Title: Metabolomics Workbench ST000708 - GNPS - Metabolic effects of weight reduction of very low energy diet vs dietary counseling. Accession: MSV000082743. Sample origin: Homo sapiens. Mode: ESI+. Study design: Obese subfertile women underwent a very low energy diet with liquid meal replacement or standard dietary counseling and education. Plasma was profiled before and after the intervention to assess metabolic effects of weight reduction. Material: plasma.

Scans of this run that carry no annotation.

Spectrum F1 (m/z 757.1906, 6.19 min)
184.0727 (I=100)

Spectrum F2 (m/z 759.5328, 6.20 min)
86.0969 (I=5)
124.9987 (I=13)
166.0610 (I=3)
184.0717 (I=100)
184.8564 (I=8)
184.9616 (I=6)
185.0735 (I=43)
496.3371 (I=5)
497.3419 (I=6)
503.3315 (I=3)
576.5059 (I=3)
757.1520 (I=22)

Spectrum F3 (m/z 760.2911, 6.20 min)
86.0965 (I=2)
124.9990 (I=6)
184.0719 (I=100)
185.0748 (I=47)
186.0766 (I=23)
758.1470 (I=11)

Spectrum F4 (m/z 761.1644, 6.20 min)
124.9983 (I=4)
184.0724 (I=100)
185.0754 (I=40)
186.0763 (I=25)
187.0809 (I=3)
759.1522 (I=4)

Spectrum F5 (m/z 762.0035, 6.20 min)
124.9986 (I=4)
184.0723 (I=100)
185.0749 (I=37)
186.0767 (I=28)
187.0804 (I=6)
759.1592 (I=4)

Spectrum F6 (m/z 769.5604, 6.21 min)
184.0722 (I=22)
478.3212 (I=2)
502.3233 (I=4)
597.4871 (I=12)
721.4746 (I=13)
722.4550 (I=2)
758.5674 (I=100)
759.5679 (I=16)

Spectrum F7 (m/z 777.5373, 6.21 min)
319.1859 (I=1)
319.2013 (I=3)
419.2610 (I=1)
478.2634 (I=4)
478.3281 (I=14)
478.3676 (I=1)
479.3444 (I=1)
490.3037 (I=1)
502.2581 (I=3)
502.3265 (I=21)
503.3191 (I=2)
503.3515 (I=1)
521.3068 (I=1)
575.4974 (I=8)
575.5366 (I=1)
576.4962 (I=1)
592.5402 (I=1)
637.4148 (I=2)
640.2708 (I=1)
649.4205 (I=6)
649.9285 (I=3)
664.2731 (I=5)
737.4057 (I=1)
737.4472 (I=3)
758.5618 (I=3)
759.5678 (I=1)
761.4595 (I=1)
775.0362 (I=1)
775.0616 (I=3)
775.5707 (I=2)
777.5399 (I=100)

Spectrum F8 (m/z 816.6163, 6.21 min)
184.0724 (I=13)
630.5533 (I=2)
631.5553 (I=11)
758.5668 (I=100)

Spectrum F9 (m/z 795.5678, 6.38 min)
184.0711 (I=23)
185.0743 (I=3)
605.5594 (I=7)
611.5073 (I=3)
612.5114 (I=8)
623.5047 (I=17)
626.5157 (I=4)
736.4794 (I=6)
736.5203 (I=6)
747.4564 (I=2)
747.4894 (I=14)
748.5033 (I=5)
782.0901 (I=3)
784.5829 (I=100)
785.5742 (I=11)
785.6060 (I=4)

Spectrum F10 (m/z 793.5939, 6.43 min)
184.0720 (I=12)
185.0776 (I=1)
606.5552 (I=2)
607.5579 (I=2)
608.5582 (I=8)
650.5103 (I=1)
651.5231 (I=1)
651.5491 (I=1)
652.5348 (I=14)
735.5770 (I=1)
784.5718 (I=1)
784.6046 (I=1)
785.5972 (I=1)
793.5875 (I=100)

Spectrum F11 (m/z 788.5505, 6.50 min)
164.0066 (I=1)
184.0718 (I=1)
279.2691 (I=1)
603.5298 (I=16)
605.4929 (I=4)
625.5179 (I=1)
647.4993 (I=4)
665.5132 (I=1)
729.4797 (I=16)
743.5617 (I=1)
745.4702 (I=3)
788.5493 (I=100)

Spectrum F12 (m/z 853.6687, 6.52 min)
184.0744 (I=7)
625.5195 (I=47)
654.5453 (I=6)
668.5721 (I=4)
766.5538 (I=100)

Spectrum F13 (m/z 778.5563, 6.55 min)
184.0721 (I=6)
354.2833 (I=2)
579.5342 (I=70)
593.5306 (I=2)
593.5536 (I=4)
637.5190 (I=52)
707.4827 (I=2)
742.5724 (I=8)
755.5014 (I=3)
761.5900 (I=3)
764.5422 (I=4)
764.5720 (I=5)
766.5909 (I=2)
778.5502 (I=100)

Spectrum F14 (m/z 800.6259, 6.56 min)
184.0735 (I=14)
742.5719 (I=100)
800.6140 (I=44)

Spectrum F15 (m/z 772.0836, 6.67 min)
125.0003 (I=3)
184.0723 (I=100)
185.0754 (I=20)
186.0763 (I=5)
729.4897 (I=2)
760.5837 (I=14)
761.5818 (I=13)
769.1428 (I=3)

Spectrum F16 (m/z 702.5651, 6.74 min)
266.2827 (I=3)
267.2867 (I=4)
279.2680 (I=2)
280.2737 (I=3)
337.2736 (I=58)
338.2776 (I=100)
339.2800 (I=67)
364.2608 (I=30)
365.2642 (I=46)
366.2675 (I=26)
460.2819 (I=4)
461.2867 (I=5)
462.2897 (I=6)
543.5115 (I=2)
559.5095 (I=4)
560.5092 (I=5)
561.5162 (I=72)
684.5211 (I=8)

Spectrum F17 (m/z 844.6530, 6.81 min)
184.0725 (I=11)
786.5973 (I=100)
844.6460 (I=22)

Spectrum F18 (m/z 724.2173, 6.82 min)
131.0866 (I=4)
199.1410 (I=2)
269.2273 (I=4)
279.2717 (I=5)
281.2802 (I=3)
361.2714 (I=100)
361.2968 (I=19)
364.2617 (I=43)
364.2842 (I=7)
484.2831 (I=24)
577.5045 (I=7)
577.5399 (I=6)
583.5042 (I=42)
706.5034 (I=16)
722.2093 (I=6)

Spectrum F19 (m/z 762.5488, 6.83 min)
184.0726 (I=23)
185.0754 (I=6)
186.0762 (I=3)
280.2979 (I=4)
293.2827 (I=3)
378.2770 (I=40)
385.2726 (I=100)
508.2856 (I=6)
621.5234 (I=25)
744.5259 (I=5)
760.1483 (I=3)

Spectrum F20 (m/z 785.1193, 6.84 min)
124.9972 (I=5)
184.0725 (I=100)
185.0777 (I=6)
502.3168 (I=10)
760.5541 (I=6)
782.5790 (I=27)
783.5844 (I=37)

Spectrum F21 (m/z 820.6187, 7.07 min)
184.0729 (I=19)
762.6000 (I=100)
820.6277 (I=74)

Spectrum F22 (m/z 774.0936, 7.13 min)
124.9995 (I=6)
164.0064 (I=4)
166.0617 (I=2)
184.0731 (I=100)
185.0753 (I=29)
186.0765 (I=17)
187.0844 (I=3)
491.2708 (I=6)
492.3539 (I=5)
601.5005 (I=7)
602.5311 (I=9)
631.5285 (I=3)
631.5569 (I=4)
632.5657 (I=13)
633.5011 (I=4)
633.5370 (I=9)
633.5818 (I=4)
717.4974 (I=3)
725.5071 (I=9)
726.5045 (I=3)
726.5436 (I=3)
731.4747 (I=9)
731.5000 (I=22)
731.5540 (I=3)
760.6191 (I=4)
761.1661 (I=3)
762.5977 (I=57)
763.5635 (I=3)
763.6092 (I=60)
763.6719 (I=8)
764.6208 (I=6)
771.5982 (I=6)
772.1652 (I=4)
774.0850 (I=17)

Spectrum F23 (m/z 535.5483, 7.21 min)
252.2684 (I=9)
253.2699 (I=7)
264.2680 (I=90)
265.2708 (I=100)
271.2787 (I=2)
282.2793 (I=11)
283.2810 (I=13)
505.5100 (I=5)
517.5190 (I=26)

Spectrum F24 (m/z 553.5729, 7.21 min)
252.2679 (I=3)
253.2712 (I=3)
264.2679 (I=37)
265.2718 (I=41)
282.2794 (I=5)
283.2817 (I=5)
505.5175 (I=3)
517.5175 (I=11)
535.5278 (I=100)

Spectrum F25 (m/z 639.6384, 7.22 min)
88.1131 (I=95)
252.3026 (I=5)
534.5238 (I=21)
552.5310 (I=4)
552.5520 (I=16)
639.6446 (I=100)

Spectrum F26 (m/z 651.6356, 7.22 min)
252.2623 (I=4)
264.2679 (I=28)
264.2932 (I=3)
282.2780 (I=3)
516.5052 (I=7)
534.5279 (I=100)
552.5324 (I=42)
651.6440 (I=24)

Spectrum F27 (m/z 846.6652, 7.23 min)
184.0723 (I=12)
788.6126 (I=100)
846.6571 (I=26)

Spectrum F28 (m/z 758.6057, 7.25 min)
184.0724 (I=100)
504.3435 (I=3)
617.5490 (I=79)
715.5186 (I=9)

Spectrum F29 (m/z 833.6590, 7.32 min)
605.5485 (I=3)
650.5365 (I=1)
650.5813 (I=13)
746.5645 (I=2)
772.1049 (I=1)
773.4673 (I=1)
773.5108 (I=1)
774.5731 (I=22)
833.6490 (I=100)

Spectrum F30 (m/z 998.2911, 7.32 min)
207.0301 (I=1)
223.0533 (I=1)
223.0633 (I=1)
266.9979 (I=3)
281.0489 (I=5)
281.0582 (I=1)
341.0110 (I=2)
341.0330 (I=1)
355.0667 (I=17)
371.1008 (I=18)
429.0887 (I=9)
429.1122 (I=1)
445.1184 (I=9)
503.1064 (I=8)
503.1495 (I=2)
608.4980 (I=1)
608.5178 (I=1)
963.2194 (I=2)
963.2325 (I=1)
963.2690 (I=6)
963.2906 (I=1)
998.2860 (I=100)

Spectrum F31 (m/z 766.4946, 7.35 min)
184.0718 (I=2)
280.2997 (I=3)
293.2849 (I=3)
361.2737 (I=6)
378.2740 (I=40)
389.3032 (I=100)
406.3000 (I=4)
512.3088 (I=6)
625.5537 (I=24)
723.4749 (I=3)
748.5558 (I=4)
766.5011 (I=21)

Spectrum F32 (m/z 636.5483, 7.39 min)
244.2172 (I=2)
245.2229 (I=4)
262.2244 (I=6)
335.2594 (I=8)
336.2598 (I=9)
337.2672 (I=17)
338.2754 (I=31)
339.2805 (I=23)
340.2961 (I=17)
340.3190 (I=3)
341.2982 (I=6)
341.3174 (I=4)
527.4658 (I=5)
601.5081 (I=95)
619.5220 (I=81)
619.5718 (I=4)
636.5439 (I=100)

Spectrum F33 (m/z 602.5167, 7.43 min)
88.1128 (I=92)
264.2690 (I=19)
602.5256 (I=100)

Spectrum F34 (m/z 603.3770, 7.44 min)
88.1135 (I=100)

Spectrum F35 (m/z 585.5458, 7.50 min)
285.2422 (I=12)
286.2464 (I=11)
311.2580 (I=15)
312.2604 (I=17)
313.2729 (I=16)
314.2774 (I=20)
339.2903 (I=11)
340.2925 (I=14)
550.4894 (I=100)
568.4995 (I=7)

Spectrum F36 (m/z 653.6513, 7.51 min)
88.1122 (I=39)
252.2708 (I=3)
264.2630 (I=12)
282.2816 (I=3)
530.5147 (I=5)
548.5426 (I=26)
566.5312 (I=3)
566.5984 (I=3)
653.6555 (I=100)

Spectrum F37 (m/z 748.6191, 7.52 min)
184.0729 (I=14)
633.5668 (I=1)
661.6002 (I=1)
746.2104 (I=1)
748.6149 (I=100)

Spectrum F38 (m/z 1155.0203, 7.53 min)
588.5312 (I=100)
588.5754 (I=2)
589.4719 (I=7)
589.5266 (I=9)
1119.7892 (I=5)
1137.7720 (I=5)
1155.0201 (I=49)

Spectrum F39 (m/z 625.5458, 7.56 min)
59.0634 (I=82)
67.0532 (I=5)
88.1127 (I=100)
89.1176 (I=4)
285.2938 (I=10)
327.2671 (I=14)
565.3959 (I=23)
590.4958 (I=8)
590.5173 (I=9)
607.6276 (I=21)
608.5080 (I=19)
608.5550 (I=14)

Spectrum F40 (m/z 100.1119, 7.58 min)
53.0418 (I=4)
55.0571 (I=100)
58.0669 (I=8)
83.0872 (I=84)
100.1134 (I=90)
